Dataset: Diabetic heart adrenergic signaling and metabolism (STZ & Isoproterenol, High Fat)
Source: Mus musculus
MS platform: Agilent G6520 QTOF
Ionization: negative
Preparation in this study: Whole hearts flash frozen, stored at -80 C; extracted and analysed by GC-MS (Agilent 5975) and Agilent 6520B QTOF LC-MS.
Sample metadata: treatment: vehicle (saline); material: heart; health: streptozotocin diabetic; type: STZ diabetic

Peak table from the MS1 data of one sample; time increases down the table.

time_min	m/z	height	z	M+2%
26.86	501.252	9.9e2	-	-
26.88	589.257	3.3e3	-	-
26.88	462.265	8.6e2	-	-
26.89	563.243	1.8e3	1	-
26.89	403.001	1.3e3	-	-
26.89	393.020	1.2e3	-	-
26.89	452.982	8.3e2	-	-
26.89	447.003	8.2e2	-	-
26.89	428.996	8.1e2	-	-
26.91	679.202	1.8e3	1	-
26.91	590.268	1.2e3	-	-
26.91	563.097	1.2e3	-	-
26.91	230.980	8.4e2	-	-
26.94	611.299	3.1e3	1	21
26.94	396.854	1.4e3	-	-
26.96	565.259	2.9e3	1	-
26.96	463.263	8.9e2	-	-
26.96	448.258	8.4e2	-	-
26.97	280.974	1.1e3	-	-
26.99	399.041	2.8e3	1	54
26.99	171.131	2.1e3	-	-
26.99	407.265	1.7e3	-	-
27.02	667.302	2.3e3	1	-
27.02	330.970	1.6e3	-	-
27.02	449.281	1.0e3	-	-
27.02	357.079	8.9e2	-	-
27.04	567.272	2.3e3	-	-
27.04	479.288	1.6e3	-	-
27.04	330.963	1.4e3	-	-
27.04	346.057	9.1e2	-	-
27.04	475.291	8.0e2	-	-
27.06	380.965	2.6e3	-	-
27.06	444.962	1.4e3	-	-
27.06	174.053	8.9e2	-	-
27.07	110.997	8.9e2	-	-
27.09	430.961	3.2e3	-	-
27.09	494.956	1.5e3	-	-
27.09	306.066	1.4e3	1	-
27.09	665.298	1.1e3	1	-
27.09	146.024	7.9e2	-	-
